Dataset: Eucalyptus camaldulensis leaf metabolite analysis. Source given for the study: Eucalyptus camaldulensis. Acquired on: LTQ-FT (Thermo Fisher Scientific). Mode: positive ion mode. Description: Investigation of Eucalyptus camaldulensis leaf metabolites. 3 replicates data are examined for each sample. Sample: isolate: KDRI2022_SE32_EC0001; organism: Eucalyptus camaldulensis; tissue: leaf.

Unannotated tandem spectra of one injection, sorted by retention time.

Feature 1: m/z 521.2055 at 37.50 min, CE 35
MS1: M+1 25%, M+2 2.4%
367.1802:23 369.1777:100 437.3235:10 503.2224:5

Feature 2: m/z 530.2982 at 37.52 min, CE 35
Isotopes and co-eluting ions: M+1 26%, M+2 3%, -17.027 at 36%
203.0200:6 311.0696:8 329.2589:5 335.1368:6 349.3596:14 350.2831:21 351.3871:7 367.1981:20 368.3184:42 369.2527:100 391.0906:5 399.2596:10 410.4418:8 459.3402:6 468.2994:16 470.4428:7 484.1882:16 499.4244:7 500.4844:86 511.7160:15 512.3759:40 513.2563:10

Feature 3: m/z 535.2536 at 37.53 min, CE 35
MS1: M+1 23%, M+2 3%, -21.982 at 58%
351.1539:100

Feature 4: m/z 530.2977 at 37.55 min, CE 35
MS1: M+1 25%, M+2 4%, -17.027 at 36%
203.1187:7 317.0682:4 328.8460:6 335.0795:17 349.3758:17 350.3415:24 351.3019:10 354.3632:9 367.2316:50 368.2442:28 369.2319:100 371.2726:5 399.2993:26 410.1962:9 459.2506:12 468.3365:11 471.1775:6 499.4612:6 500.4415:83 512.1585:28 513.4257:9 515.2498:4

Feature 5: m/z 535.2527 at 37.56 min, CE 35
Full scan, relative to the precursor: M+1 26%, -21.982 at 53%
351.1743:100

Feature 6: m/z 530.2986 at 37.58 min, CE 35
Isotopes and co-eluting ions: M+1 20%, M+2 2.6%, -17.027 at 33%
311.1578:4 335.1271:5 349.3628:6 350.3242:20 353.3326:8 354.2664:8 367.1659:19 368.3133:44 369.3144:39 371.1495:5 372.1855:6 399.3132:6 409.2773:7 410.4255:9 459.2326:5 468.2825:37 484.3450:15 486.5121:7 494.3461:6 500.3731:100 512.3118:53 513.1851:4

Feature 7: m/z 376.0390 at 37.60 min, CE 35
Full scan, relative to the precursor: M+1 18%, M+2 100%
307.9744:100

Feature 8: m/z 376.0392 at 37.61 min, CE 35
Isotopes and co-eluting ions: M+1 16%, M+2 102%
307.9654:100

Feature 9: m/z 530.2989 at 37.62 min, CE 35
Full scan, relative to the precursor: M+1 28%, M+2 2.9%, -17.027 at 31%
333.1249:5 335.2004:10 349.3582:11 350.2851:26 351.2493:6 354.2205:11 367.3557:11 368.3203:45 369.3211:32 372.2062:5 380.2775:5 381.1913:5 398.2318:12 399.1753:19 410.4767:11 440.7435:7 468.3397:13 484.3665:9 499.3469:14 500.3914:100 512.2353:46 513.2407:6

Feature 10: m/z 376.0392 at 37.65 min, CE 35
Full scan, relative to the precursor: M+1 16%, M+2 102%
307.9631:100

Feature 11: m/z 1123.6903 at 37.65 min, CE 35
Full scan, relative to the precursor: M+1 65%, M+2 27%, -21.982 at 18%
994.6230:7 1037.6580:4 1065.6342:100 1066.6930:3 1095.7166:3 1105.6855:22

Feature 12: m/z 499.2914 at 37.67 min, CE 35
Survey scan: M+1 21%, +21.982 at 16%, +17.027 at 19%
223.2190:4 279.2062:4 301.1390:4 317.1383:7 319.2504:6 335.1569:9 337.3381:16 367.1537:4 371.3053:6 379.1568:4 407.1968:4 409.3152:5 421.2406:3 425.2841:25 427.3523:26 439.1280:5 455.1833:36 461.1527:39 463.2172:100 467.2991:3 481.2772:32 489.9888:4

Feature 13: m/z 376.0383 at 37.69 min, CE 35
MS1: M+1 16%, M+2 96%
307.9563:100

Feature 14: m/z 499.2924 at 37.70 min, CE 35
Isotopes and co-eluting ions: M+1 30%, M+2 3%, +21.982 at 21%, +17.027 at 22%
317.1726:5 319.2458:10 335.1201:9 337.3074:15 347.1597:4 367.3296:4 371.2114:5 421.2478:3 425.2889:18 427.2955:17 439.2004:3 443.1986:3 453.3706:4 455.2780:28 461.2524:38 463.2789:100 481.2242:30 490.1913:4

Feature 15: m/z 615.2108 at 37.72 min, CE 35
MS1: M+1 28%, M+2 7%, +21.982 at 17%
287.0894:83 293.1407:4 311.0687:17 329.1999:9 365.1248:6 369.2570:5 385.0941:5 395.1777:5 415.1398:5 435.3674:10 453.3589:6 483.2419:9 511.4334:5 553.5458:7 569.2108:9 570.3060:7 571.2538:23 577.2136:6 579.0698:56 582.4547:6 596.5078:34 597.1946:100

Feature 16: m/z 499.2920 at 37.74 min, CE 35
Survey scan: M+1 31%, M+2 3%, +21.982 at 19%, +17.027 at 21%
317.1611:10 319.1941:10 329.0799:7 333.3118:5 335.0811:10 337.4020:26 373.0660:3 379.3236:5 418.2764:4 421.3457:3 425.3459:21 427.3075:22 437.4200:4 441.2063:4 453.2966:4 455.3237:31 461.2870:46 463.2289:100 469.2976:3 470.3451:3 471.3289:4 481.3283:27

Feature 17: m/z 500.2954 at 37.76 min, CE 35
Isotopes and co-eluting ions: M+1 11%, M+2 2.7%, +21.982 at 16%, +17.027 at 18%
320.2490:13 332.3479:11 338.1126:30 351.2839:32 366.8278:10 368.3717:9 426.3366:31 428.1544:8 437.2029:9 444.2444:9 454.9644:10 456.2954:49 458.4066:8 459.3587:8 462.3275:39 464.1895:100 470.2279:13 472.1211:14 481.7270:13 482.3658:50 486.0453:10 490.6925:8

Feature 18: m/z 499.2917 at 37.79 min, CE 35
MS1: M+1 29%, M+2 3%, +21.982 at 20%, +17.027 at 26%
319.1605:7 335.2072:10 337.3483:15 367.3123:4 371.4058:3 385.2662:5 391.3281:4 413.2619:5 425.3197:25 427.3534:22 455.2207:18 461.2580:45 463.2696:100 471.2689:4 481.3872:30

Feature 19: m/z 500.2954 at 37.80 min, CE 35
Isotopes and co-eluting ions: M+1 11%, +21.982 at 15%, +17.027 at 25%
300.1703:5 336.1208:6 338.3653:6 339.2800:5 351.2180:100 367.0560:12 397.1817:6 426.2105:13 428.2964:18 440.2608:5 455.2212:6 456.2625:10 458.1961:7 459.1371:16 462.3191:18 464.1546:31 469.0622:6 470.1591:7 473.3068:7 482.2742:21 483.3028:8 490.7720:12

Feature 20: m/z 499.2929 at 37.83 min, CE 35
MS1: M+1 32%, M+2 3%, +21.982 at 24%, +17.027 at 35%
317.1131:5 319.3732:5 333.1670:4 335.1213:7 337.1412:9 352.9780:3 367.2561:6 371.2103:4 421.4157:3 425.2955:18 427.3212:23 440.9874:3 453.2786:6 455.3362:17 461.2672:30 463.1747:100 467.1939:3 481.2288:20

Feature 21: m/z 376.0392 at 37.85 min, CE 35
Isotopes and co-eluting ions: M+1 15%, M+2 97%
307.9781:100

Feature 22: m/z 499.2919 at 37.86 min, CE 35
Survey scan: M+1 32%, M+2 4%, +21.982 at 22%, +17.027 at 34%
315.1207:3 316.9470:4 319.1242:8 333.1059:4 335.2528:19 337.1196:16 353.2290:7 371.2613:5 418.4168:6 425.2895:19 427.3273:23 439.2328:3 452.9671:5 455.3637:15 461.2399:33 463.2374:100 481.2669:36 482.2998:3 490.0370:5

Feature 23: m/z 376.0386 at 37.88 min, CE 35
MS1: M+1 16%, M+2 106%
307.9541:100

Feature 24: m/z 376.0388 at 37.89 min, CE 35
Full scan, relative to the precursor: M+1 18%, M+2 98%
308.0075:100

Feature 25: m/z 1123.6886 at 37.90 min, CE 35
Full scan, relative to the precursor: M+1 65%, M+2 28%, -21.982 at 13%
994.5662:7 1037.6210:4 1065.6333:100 1066.6781:4 1095.6515:3 1105.6718:25

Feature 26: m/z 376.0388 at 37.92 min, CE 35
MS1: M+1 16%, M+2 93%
307.9835:100

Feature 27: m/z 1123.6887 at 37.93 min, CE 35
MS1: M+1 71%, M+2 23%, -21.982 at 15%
994.5835:8 1037.6602:4 1065.6206:100 1066.6884:4 1095.6423:3 1105.6835:24

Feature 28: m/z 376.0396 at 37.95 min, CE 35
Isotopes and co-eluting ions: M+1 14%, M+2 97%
307.9989:100

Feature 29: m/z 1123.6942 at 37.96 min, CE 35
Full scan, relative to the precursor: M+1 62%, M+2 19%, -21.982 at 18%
994.6176:8 1037.6259:4 1065.6240:100 1095.6486:4 1105.6263:24

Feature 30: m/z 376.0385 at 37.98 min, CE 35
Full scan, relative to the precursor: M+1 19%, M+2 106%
307.9652:100

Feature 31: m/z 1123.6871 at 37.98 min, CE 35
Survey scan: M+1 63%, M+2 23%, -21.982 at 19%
994.5685:8 1037.6245:4 1065.6189:100 1066.5908:4 1095.6426:4 1105.6569:25

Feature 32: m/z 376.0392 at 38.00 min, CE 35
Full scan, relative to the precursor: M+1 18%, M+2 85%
307.9701:100

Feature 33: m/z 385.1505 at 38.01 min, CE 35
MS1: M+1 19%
155.1193:9 167.1078:26 179.0206:44 197.0681:69 221.0546:54 223.1208:100 233.0496:29 235.0982:5 245.1221:24 247.1121:14 251.0863:16 263.0733:63 265.1097:90 281.0111:33 283.1108:10 289.0959:5 299.0874:54 301.1550:7 319.0701:5 331.1378:4 349.1632:12 367.1567:38

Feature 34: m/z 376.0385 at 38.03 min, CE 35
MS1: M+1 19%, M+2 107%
307.9705:100

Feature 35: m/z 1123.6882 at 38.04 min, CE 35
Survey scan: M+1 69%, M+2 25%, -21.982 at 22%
994.5735:7 1037.6538:4 1065.5979:100 1066.6389:4 1095.6611:4 1105.7014:25

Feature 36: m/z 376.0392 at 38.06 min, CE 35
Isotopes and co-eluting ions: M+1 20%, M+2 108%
307.9751:100

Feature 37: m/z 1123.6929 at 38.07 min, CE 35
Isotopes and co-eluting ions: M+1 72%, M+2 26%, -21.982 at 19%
994.6174:7 1037.6694:4 1065.6357:100 1066.6913:3 1095.6367:4 1105.6716:24

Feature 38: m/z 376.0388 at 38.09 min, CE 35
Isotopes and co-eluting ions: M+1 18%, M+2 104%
307.9484:100

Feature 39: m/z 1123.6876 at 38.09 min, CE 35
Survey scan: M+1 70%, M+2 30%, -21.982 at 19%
994.6238:8 1037.6509:4 1065.6493:100 1095.6659:3 1105.6699:25

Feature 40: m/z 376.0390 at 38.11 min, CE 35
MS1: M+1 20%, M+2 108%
307.9764:100

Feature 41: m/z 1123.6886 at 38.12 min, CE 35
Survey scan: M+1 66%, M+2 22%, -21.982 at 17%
994.5927:7 1037.6469:4 1065.5901:100 1095.6594:4 1105.6710:24

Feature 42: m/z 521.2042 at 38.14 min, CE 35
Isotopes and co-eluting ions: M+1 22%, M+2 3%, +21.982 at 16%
193.1465:10 335.2099:6 341.2257:10 351.2874:14 353.1792:6 355.1761:4 359.1977:10 367.1288:13 369.1632:100 377.1213:4 389.3443:6 475.2712:8 477.3832:56 503.2039:49

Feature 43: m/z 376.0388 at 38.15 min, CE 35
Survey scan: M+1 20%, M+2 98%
307.9615:100

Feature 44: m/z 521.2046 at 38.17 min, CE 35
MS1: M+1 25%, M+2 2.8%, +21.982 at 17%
193.1371:19 341.1974:4 359.2391:3 367.1905:6 369.2496:24 477.3257:11 485.3309:4 503.1840:100

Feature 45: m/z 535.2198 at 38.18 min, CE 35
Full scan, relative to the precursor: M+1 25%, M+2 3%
207.1613:6 275.1097:4 311.0130:5 333.1888:5 335.1874:27 351.2042:100 353.3316:7 359.1371:4 367.1890:15 369.1274:9 371.0568:6 371.9610:5 373.4145:8 403.1161:12 425.3641:5 447.3927:5 461.3035:6 489.2724:9 491.3185:87 499.3040:9 507.2563:4 517.0419:96

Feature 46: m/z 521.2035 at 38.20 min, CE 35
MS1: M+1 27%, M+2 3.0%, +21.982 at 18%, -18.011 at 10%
193.1364:12 369.2672:3 485.2397:4 503.1412:100

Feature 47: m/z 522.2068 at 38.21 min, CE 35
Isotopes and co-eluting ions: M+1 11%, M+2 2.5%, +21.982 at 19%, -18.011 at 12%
193.0858:12 194.1261:7 367.2437:4 368.1860:5 369.2177:6 370.2549:4 478.4381:9 486.2753:4 504.0859:100

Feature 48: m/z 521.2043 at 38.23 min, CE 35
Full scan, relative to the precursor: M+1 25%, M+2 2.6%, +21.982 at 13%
193.0434:12 485.1061:4 503.0799:100

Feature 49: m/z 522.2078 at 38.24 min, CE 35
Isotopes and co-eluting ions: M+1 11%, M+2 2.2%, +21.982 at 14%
193.1390:14 194.1772:10 338.2800:4 367.2107:11 368.2862:9 369.3578:9 370.2581:7 478.2103:7 486.1666:5 504.1662:100

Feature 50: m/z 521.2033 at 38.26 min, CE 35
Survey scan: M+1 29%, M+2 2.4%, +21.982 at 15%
193.0803:16 367.1703:6 369.1827:4 503.1540:100

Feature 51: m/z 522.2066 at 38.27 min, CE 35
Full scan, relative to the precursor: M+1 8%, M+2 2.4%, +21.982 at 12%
193.1040:8 194.1854:5 367.2355:6 368.2488:3 369.3019:4 370.1861:4 486.1223:3 504.1159:100

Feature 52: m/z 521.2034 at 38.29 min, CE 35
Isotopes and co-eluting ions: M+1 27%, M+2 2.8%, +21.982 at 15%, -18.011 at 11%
193.1198:9 367.1220:15 369.2826:11 467.0576:3 477.3099:5 485.2535:4 503.1402:100

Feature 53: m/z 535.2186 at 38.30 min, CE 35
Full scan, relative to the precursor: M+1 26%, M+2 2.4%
207.1370:3 351.1689:100 491.2984:10 517.0777:83

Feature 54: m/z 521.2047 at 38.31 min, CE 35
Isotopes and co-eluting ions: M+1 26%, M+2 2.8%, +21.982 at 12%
193.1212:19 359.2886:4 367.2164:13 369.1857:20 477.4574:5 485.2625:7 502.5665:5 503.2015:100

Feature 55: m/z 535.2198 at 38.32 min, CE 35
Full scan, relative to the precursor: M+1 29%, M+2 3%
351.1567:100 491.3366:11 517.0986:59

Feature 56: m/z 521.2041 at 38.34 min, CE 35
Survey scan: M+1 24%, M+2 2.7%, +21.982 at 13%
193.0925:8 207.0593:5 333.0642:7 335.0288:5 337.3220:5 341.0663:4 349.1938:4 351.2072:3 355.1517:4 359.2393:16 367.2343:40 369.1691:100 389.2972:8 421.3834:4 463.2293:5 475.2647:3 477.4442:13 503.1298:33

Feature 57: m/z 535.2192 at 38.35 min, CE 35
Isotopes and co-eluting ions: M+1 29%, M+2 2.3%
351.1777:100 491.3005:18 517.1138:54

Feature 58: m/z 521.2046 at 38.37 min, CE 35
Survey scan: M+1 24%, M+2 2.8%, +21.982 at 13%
333.1926:5 351.2125:4 367.1579:28 369.2047:100 475.1855:3 477.3477:9 503.1863:13

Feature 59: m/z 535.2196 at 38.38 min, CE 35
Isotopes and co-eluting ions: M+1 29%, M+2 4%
351.1519:100 491.3763:31 517.1855:34

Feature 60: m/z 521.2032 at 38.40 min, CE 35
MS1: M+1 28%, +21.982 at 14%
333.1582:6 335.0511:4 341.1803:5 359.3248:5 367.1174:27 369.1810:100 389.1695:6 437.2054:9 477.3322:6 503.2099:8

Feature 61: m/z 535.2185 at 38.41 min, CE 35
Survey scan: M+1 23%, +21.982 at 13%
351.1567:100 447.3896:5 491.2768:56 517.1392:32

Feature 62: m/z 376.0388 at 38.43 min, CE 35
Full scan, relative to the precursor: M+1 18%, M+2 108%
307.9731:100

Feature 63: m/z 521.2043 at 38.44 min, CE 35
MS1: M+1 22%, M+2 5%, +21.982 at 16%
309.1254:3 333.1415:5 335.1844:7 359.2496:7 367.1613:29 369.1929:100 389.2910:3 435.2338:5 437.3357:14 477.4182:4 503.2253:18
